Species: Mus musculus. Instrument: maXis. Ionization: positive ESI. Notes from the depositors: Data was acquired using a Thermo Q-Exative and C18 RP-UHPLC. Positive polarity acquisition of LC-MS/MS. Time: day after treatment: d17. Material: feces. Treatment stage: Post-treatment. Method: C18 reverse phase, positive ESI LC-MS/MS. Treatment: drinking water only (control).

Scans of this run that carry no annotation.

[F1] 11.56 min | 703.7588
1) 408.2910,26%
2) 417.2941,16%
3) 431.3124,16%
4) 469.2486,16%
5) 496.3509,21%
6) 498.6834,16%
7) 648.3777,15%
8) 701.5017,16%
9) 702.1790,28%
10) 703.7552,100%

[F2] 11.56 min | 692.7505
1) 468.3318,13%
2) 499.3451,11%
3) 503.6903,11%
4) 508.3502,11%
5) 592.4198,15%
6) 657.4706,12%
7) 677.9703,11%
8) 689.2386,15%
9) 689.5335,11%
10) 692.7439,100%

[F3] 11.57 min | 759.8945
1) 266.8100,6%
2) 389.2660,6%
3) 438.3228,6%
4) 563.4074,6%
5) 679.4847,7%
6) 740.2024,11%
7) 740.2234,12%
8) 740.5599,10%
9) 740.8793,8%
10) 759.8941,100%

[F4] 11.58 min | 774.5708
1) 373.2535,2%
2) 395.2717,2%
3) 725.5404,10%
4) 725.8725,12%
5) 726.2061,16%
6) 726.5411,6%
7) 726.8744,4%
8) 727.2099,4%
9) 737.5369,3%
10) 774.5730,100%

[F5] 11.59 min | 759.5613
1) 175.1436,8%
2) 215.1545,9%
3) 438.8164,7%
4) 547.3907,7%
5) 554.4050,7%
6) 621.4485,7%
7) 740.2135,9%
8) 740.5497,11%
9) 755.8934,8%
10) 759.5591,100%

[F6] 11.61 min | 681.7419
1) 227.0486,8%
2) 417.7849,8%
3) 540.3970,10%
4) 600.9340,8%
5) 607.4332,9%
6) 645.4969,12%
7) 678.2381,10%
8) 678.5007,12%
9) 678.7562,13%
10) 681.7385,100%

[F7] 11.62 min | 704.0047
1) 158.9737,16%
2) 163.0038,12%
3) 373.2544,17%
4) 489.3503,15%
5) 613.9476,11%
6) 665.4662,17%
7) 670.9547,12%
8) 687.5031,14%
9) 701.8510,27%
10) 704.0092,100%

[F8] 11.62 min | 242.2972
1) 100.1194,25%
2) 101.1199,14%
3) 119.0473,10%
4) 130.1654,29%
5) 142.1659,100%
6) 156.1059,11%
7) 186.2334,33%
8) 209.1345,14%
9) 212.1526,9%
10) 242.2977,71%

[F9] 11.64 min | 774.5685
1) 467.8324,3%
2) 496.3540,3%
3) 511.8595,2%
4) 525.3715,2%
5) 554.4041,2%
6) 725.5331,5%
7) 725.8657,9%
8) 726.2030,11%
9) 726.5378,4%
10) 774.5696,100%

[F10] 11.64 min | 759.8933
1) 313.7112,2%
2) 344.2332,2%
3) 447.3094,2%
4) 467.3395,3%
5) 467.8479,2%
6) 549.3761,2%
7) 612.4400,2%
8) 621.4464,2%
9) 740.5358,4%
10) 759.8926,100%

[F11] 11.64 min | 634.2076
1) 90.9820,11%
2) 403.2777,9%
3) 438.3106,8%
4) 525.3671,8%
5) 548.3950,8%
6) 551.3722,9%
7) 555.3864,9%
8) 576.4111,8%
9) 583.4157,7%
10) 634.2029,100%

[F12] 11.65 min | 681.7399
1) 295.6854,6%
2) 410.2643,8%
3) 461.3183,7%
4) 475.3257,10%
5) 518.3669,7%
6) 609.3984,8%
7) 613.4293,7%
8) 638.2152,6%
9) 678.7348,6%
10) 681.7394,100%
